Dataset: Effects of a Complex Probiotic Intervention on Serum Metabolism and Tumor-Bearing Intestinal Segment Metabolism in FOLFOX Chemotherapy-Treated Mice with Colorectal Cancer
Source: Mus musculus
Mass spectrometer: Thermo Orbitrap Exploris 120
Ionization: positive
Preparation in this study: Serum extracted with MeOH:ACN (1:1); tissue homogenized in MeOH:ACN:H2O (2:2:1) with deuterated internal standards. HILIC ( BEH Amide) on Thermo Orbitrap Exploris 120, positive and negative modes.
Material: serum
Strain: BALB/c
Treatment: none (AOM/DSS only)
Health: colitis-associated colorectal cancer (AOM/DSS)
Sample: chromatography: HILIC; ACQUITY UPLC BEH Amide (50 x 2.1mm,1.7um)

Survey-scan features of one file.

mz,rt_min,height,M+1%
139.112,0.83,2.7e5,-
308.139,0.83,2.5e5,-
331.190,0.83,1.7e5,-
139.988,0.83,1.5e5,-
818.628,0.83,1.4e5,-
372.274,0.84,2.0e6,24
301.216,0.84,1.6e6,24
88.076,0.84,1.2e6,-
335.222,0.84,9.0e5,25
400.306,0.84,8.9e5,23
337.237,0.84,4.1e5,-
519.404,0.84,2.5e5,-
177.066,0.84,2.4e5,-
388.269,0.84,2.3e5,-
100.076,0.84,2.2e5,-
179.107,0.84,1.9e5,-
161.096,0.84,1.9e5,-
174.022,0.84,1.9e5,-
579.499,0.84,1.7e5,-
139.123,0.84,1.5e5,-
142.061,0.84,1.4e5,-
303.232,0.84,1.3e5,-
148.961,0.84,1.2e5,-
299.201,0.84,1.2e5,-
561.489,0.84,1.1e5,-
1134.792,0.84,1.1e5,-
333.206,0.84,1.0e5,-
150.064,0.84,8.7e4,-
319.227,0.85,1.7e6,22
377.230,0.85,1.2e6,23
144.982,0.85,1.1e6,-
393.204,0.85,8.6e5,27
103.050,0.85,8.0e5,-
237.149,0.85,4.4e5,-
180.088,0.85,3.2e5,-
188.201,0.85,2.5e5,-
85.040,0.85,2.1e5,-
283.206,0.85,1.9e5,-
312.217,0.85,1.3e5,-
321.243,0.85,1.3e5,-
789.553,0.85,1.2e5,-
413.338,0.85,9.6e4,-
226.996,0.85,9.3e4,-
370.259,0.85,9.1e4,-
175.083,0.86,2.0e6,-
197.065,0.86,1.6e6,-
146.980,0.86,4.8e5,-
213.038,0.86,4.2e5,-
110.071,0.86,3.3e5,-
115.050,0.86,2.9e5,-
166.050,0.86,2.2e5,-
227.994,0.86,2.0e5,-
209.023,0.86,1.6e5,-
132.987,0.86,1.6e5,-
152.071,0.86,1.3e5,-
374.292,0.86,1.0e5,-
878.576,0.86,9.9e4,-
235.119,0.88,1.8e5,-
644.494,0.88,7.9e4,-
829.680,0.89,1.2e5,-
279.232,0.89,1.2e5,-
172.095,0.89,8.5e4,-
867.542,0.89,8.5e4,-
750.565,0.90,4.3e5,44
239.164,0.90,2.2e5,-
191.077,0.90,1.8e5,-
293.113,0.90,1.8e5,-
533.287,0.90,1.6e5,-
193.046,0.90,1.2e5,-
510.290,0.90,1.2e5,-
393.225,0.91,1.0e6,27
409.199,0.91,7.4e5,22
213.059,0.91,4.8e5,-
140.118,0.91,4.1e5,-
202.217,0.91,3.0e5,-
353.231,0.91,2.4e5,-
229.033,0.91,2.3e5,-
154.098,0.91,2.0e5,-
143.082,0.91,1.8e5,-
258.108,0.91,1.4e5,-
137.107,0.91,1.3e5,-
326.081,0.91,1.2e5,-
601.278,0.91,1.1e5,-
846.539,0.91,1.1e5,-
88.039,0.91,1.0e5,-
142.123,0.91,8.7e4,-
355.246,0.91,8.0e4,-
86.728,0.91,7.9e4,-
142.086,0.91,7.8e4,-
239.149,0.91,7.2e4,-
178.071,0.92,5.4e5,-
531.309,0.92,3.1e5,41
826.562,0.92,3.0e5,37
786.637,0.92,2.9e5,-
258.984,0.92,2.2e5,-
329.140,0.92,1.7e5,-
357.279,0.92,1.5e5,-
289.183,0.92,1.5e5,-
829.557,0.92,1.1e5,-
722.567,0.92,1.0e5,-
791.413,0.92,9.4e4,-
345.134,0.92,9.4e4,-
195.123,0.92,9.0e4,-
850.570,0.92,8.8e4,-
309.123,0.92,8.6e4,-
386.310,0.92,7.6e4,-
830.684,0.92,7.3e4,-
175.050,0.92,7.0e4,-
137.046,0.93,8.6e5,-
145.076,0.93,6.5e5,-
457.023,0.93,6.2e5,16
441.049,0.93,4.6e5,-
300.253,0.93,3.2e5,-
220.108,0.93,2.7e5,-
491.277,0.93,2.2e5,-
274.958,0.93,2.1e5,-
162.076,0.93,9.7e4,-
628.538,0.93,9.6e4,-
636.315,0.93,9.5e4,-
473.267,0.93,8.4e4,-
303.124,0.93,7.5e4,-
130.159,0.94,7.2e5,-
222.058,0.94,4.6e5,-
472.997,0.94,1.6e5,-
243.010,0.94,1.1e5,-
845.529,0.94,1.1e5,-
126.066,0.94,9.7e4,-
430.378,0.94,7.0e4,-
70.029,0.95,1.5e5,-
531.271,0.95,1.2e5,-
390.156,0.95,1.1e5,-
650.439,0.95,1.0e5,-
854.556,0.95,7.7e4,-
803.630,0.95,7.3e4,-
687.203,0.95,6.5e4,-
150.113,0.96,2.2e6,7
321.060,0.96,6.1e5,13
596.416,0.96,1.4e5,-
923.505,0.96,7.6e4,-
120.066,0.97,6.1e5,-
283.104,0.97,4.9e5,-
305.085,0.97,4.4e5,-
90.055,0.97,2.9e5,-
184.003,0.97,1.1e5,-
204.077,0.97,1.1e5,-
180.102,0.97,9.3e4,-
153.058,0.97,8.5e4,-
547.244,0.97,8.4e4,-
515.288,0.97,6.6e4,-
883.516,0.97,6.3e4,-
151.061,0.99,7.3e5,-
186.076,0.99,4.2e5,-
851.638,0.99,1.1e5,-
226.069,0.99,8.4e4,-
619.287,0.99,7.8e4,-
218.211,0.99,7.7e4,-
114.091,1.00,4.4e5,-
138.055,1.00,3.8e5,-
425.158,1.00,1.3e5,-
179.074,1.00,1.0e5,-
195.069,1.00,8.5e4,-
121.966,1.00,7.5e4,-
453.343,1.01,8.5e4,-
219.174,1.01,7.1e4,-
181.028,1.02,3.9e5,-
165.051,1.02,2.9e5,-
409.183,1.02,1.2e5,-
107.967,1.02,1.0e5,-
117.066,1.02,8.0e4,-
113.107,1.02,6.2e4,-
206.081,1.03,1.7e5,-
517.204,1.03,1.3e5,-
139.915,1.03,1.3e5,-
144.066,1.03,8.9e4,-
123.941,1.03,8.1e4,-
351.216,1.03,8.0e4,-
202.974,1.03,7.9e4,-
716.555,1.03,7.3e4,-
116.107,1.03,6.6e4,-
176.071,1.04,1.7e6,11
140.002,1.04,6.5e5,-
257.090,1.04,2.7e5,-
158.013,1.04,2.2e5,-
418.165,1.04,2.0e5,-
496.421,1.04,1.5e5,-
757.592,1.04,1.5e5,-
131.082,1.04,1.2e5,-
98.975,1.04,1.1e5,-
217.097,1.04,9.1e4,-
777.613,1.04,8.6e4,-
141.102,1.04,7.5e4,-
401.149,1.04,7.3e4,-
146.082,1.04,7.1e4,-
469.208,1.04,7.0e4,-
183.061,1.04,6.9e4,-
386.200,1.04,6.3e4,-
222.020,1.05,1.3e6,-
206.046,1.05,1.0e6,-
199.001,1.05,7.1e5,-
104.107,1.05,4.0e5,-
375.130,1.05,3.3e5,-
158.973,1.05,2.8e5,-
273.064,1.05,2.0e5,-
157.975,1.05,1.7e5,-
142.035,1.05,1.1e5,-
224.017,1.05,1.1e5,-
234.101,1.05,9.5e4,-
124.024,1.05,8.3e4,-
114.055,1.05,7.9e4,-
941.627,1.05,7.6e4,-
199.999,1.06,4.7e5,-
98.071,1.06,1.5e5,-
150.063,1.06,8.5e4,-
142.050,1.06,6.2e4,-
200.997,1.07,3.0e5,-
277.068,1.07,1.7e5,-
176.983,1.07,1.3e5,-
252.003,1.07,1.1e5,-
480.309,1.07,8.9e4,-
293.030,1.07,8.4e4,-
371.228,1.07,6.7e4,-
174.185,1.09,6.6e5,10
512.467,1.09,3.8e5,33
175.985,1.09,1.2e5,-
89.071,1.09,1.2e5,-
118.069,1.09,7.1e4,-
160.060,1.10,3.0e5,-
136.062,1.10,2.9e5,-
249.028,1.10,2.6e5,-
750.542,1.10,9.2e4,-
420.322,1.10,7.2e4,-
227.075,1.10,7.0e4,-
159.970,1.10,6.7e4,-
175.955,1.11,9.7e4,-
163.050,1.11,8.4e4,-
409.199,1.12,6.1e5,27
829.620,1.12,1.7e5,-
776.560,1.12,1.6e5,-
845.593,1.12,1.2e5,-
416.301,1.13,9.8e5,22
324.059,1.13,9.0e5,-
243.097,1.13,4.7e5,-
308.085,1.13,3.9e5,-
162.066,1.13,3.7e5,-
554.324,1.13,3.0e5,31
543.383,1.13,2.6e5,-
127.098,1.13,2.6e5,-
169.061,1.13,2.3e5,-
340.991,1.13,2.2e5,-
165.066,1.13,2.1e5,-
530.324,1.13,2.1e5,-
510.356,1.13,1.9e5,-
204.086,1.13,1.9e5,-
510.452,1.13,1.4e5,-
831.635,1.13,1.2e5,-
331.205,1.13,1.2e5,-
231.088,1.13,1.2e5,-
300.034,1.13,1.0e5,-
288.253,1.13,9.8e4,-
126.066,1.13,9.2e4,-
111.055,1.14,2.9e6,-
129.066,1.14,9.6e5,-
335.222,1.14,8.3e5,-
267.059,1.14,6.6e5,-
317.211,1.14,4.8e5,21
96.922,1.14,2.9e5,-
87.055,1.14,2.4e5,-
337.142,1.14,1.6e5,-
283.033,1.14,1.5e5,-
213.077,1.14,1.3e5,-
150.076,1.14,1.3e5,-
114.893,1.14,1.3e5,-
139.112,1.14,1.2e5,-
213.148,1.14,1.1e5,-
299.200,1.14,1.0e5,-
743.574,1.14,8.8e4,-
401.266,1.14,8.4e4,-
468.389,1.14,8.2e4,-
527.435,1.14,8.0e4,-
115.087,1.14,6.8e4,-
125.107,1.14,6.5e4,-
154.061,1.15,2.8e6,7
286.103,1.15,2.2e6,12
498.325,1.15,4.8e5,28
112.050,1.15,4.1e5,-
363.216,1.15,3.1e5,-
80.948,1.15,1.5e5,-
410.327,1.15,1.3e5,-
89.738,1.15,1.1e5,-
89.035,1.15,1.0e5,-
98.919,1.15,7.5e4,-
173.067,1.15,7.3e4,-
245.077,1.16,1.7e6,12
257.113,1.16,1.1e6,11
79.230,1.16,6.7e5,-
79.008,1.16,5.6e5,-
79.452,1.16,5.1e5,-
343.263,1.16,3.9e5,-
203.081,1.16,3.3e5,-
91.966,1.16,1.7e5,-
156.984,1.16,1.7e5,-
282.279,1.16,1.6e5,-
357.279,1.16,1.5e5,-
361.273,1.16,1.3e5,-
210.133,1.16,1.3e5,-
333.206,1.16,1.3e5,-
778.596,1.16,1.0e5,-
759.223,1.16,8.8e4,-
185.071,1.16,8.7e4,-
358.979,1.18,4.5e5,-
360.976,1.18,4.1e5,-
262.103,1.18,2.1e5,-
181.999,1.18,1.9e5,-
288.005,1.18,1.6e5,-
454.293,1.18,1.4e5,-
313.078,1.18,1.4e5,-
364.084,1.18,1.3e5,-
837.677,1.18,1.1e5,-
731.999,1.19,1.1e6,-
741.099,1.19,5.6e5,-
716.024,1.19,4.7e5,-
743.095,1.19,4.3e5,-
739.987,1.19,3.0e5,-
366.081,1.19,2.7e5,-
745.092,1.19,2.5e5,-
290.002,1.19,2.3e5,-
368.078,1.19,1.8e5,-
563.523,1.19,1.7e5,-
291.999,1.19,1.6e5,-
98.096,1.19,1.4e5,-
882.545,1.19,1.4e5,-
122.096,1.19,1.2e5,-
738.087,1.19,9.1e4,-
733.996,1.20,1.3e6,-
730.002,1.20,6.8e5,-
737.990,1.20,6.2e5,-
718.021,1.20,5.2e5,-
343.005,1.20,4.1e5,-
345.002,1.20,3.9e5,-
737.104,1.20,2.6e5,-
199.970,1.20,1.9e5,-
362.973,1.20,1.9e5,-
562.524,1.20,1.7e5,-
675.094,1.20,9.6e4,-
713.003,1.21,2.7e5,-
714.998,1.21,2.1e5,-
97.028,1.21,2.0e5,-
392.051,1.21,1.9e5,-
1086.750,1.21,1.5e5,-
884.537,1.21,1.4e5,-
722.533,1.21,1.2e5,-
747.090,1.21,1.1e5,-
247.092,1.22,2.3e6,9
553.058,1.22,2.3e6,-
115.050,1.22,1.6e6,-
735.993,1.22,1.1e6,-
605.062,1.22,1.1e6,-
656.069,1.22,5.5e5,-
979.081,1.22,5.4e5,-
720.018,1.22,5.0e5,-
1033.082,1.22,4.9e5,-
549.065,1.22,3.7e5,-
977.085,1.22,3.1e5,-
211.071,1.22,2.8e5,-
611.052,1.22,2.6e5,-
1189.099,1.22,2.3e5,-
291.038,1.22,2.2e5,-
311.548,1.22,2.1e5,-
551.561,1.22,2.0e5,-
421.549,1.22,1.9e5,-
205.075,1.22,1.6e5,-
394.048,1.22,1.5e5,-
981.576,1.22,1.5e5,76
556.441,1.22,1.4e5,-
269.074,1.22,1.4e5,-
727.082,1.22,1.3e5,-
561.526,1.22,1.3e5,-
1194.586,1.22,1.2e5,98
717.554,1.22,1.1e5,-
288.041,1.22,1.1e5,-
448.050,1.23,2.7e6,-
721.055,1.23,2.2e6,5
554.057,1.23,2.1e6,-
874.073,1.23,2.0e6,-
393.050,1.23,1.9e6,-
872.076,1.23,1.8e6,-
497.059,1.23,1.8e6,-
501.054,1.23,1.7e6,6
551.061,1.23,1.7e6,-
79.008,1.23,1.6e6,-
79.452,1.23,1.5e6,-
442.059,1.23,1.4e6,-
289.041,1.23,1.2e6,-
450.048,1.23,1.1e6,-
607.059,1.23,1.1e6,39
395.047,1.23,1.0e6,-
79.674,1.23,8.4e5,-
78.786,1.23,8.0e5,-
556.054,1.23,7.4e5,40
232.043,1.23,7.0e5,-
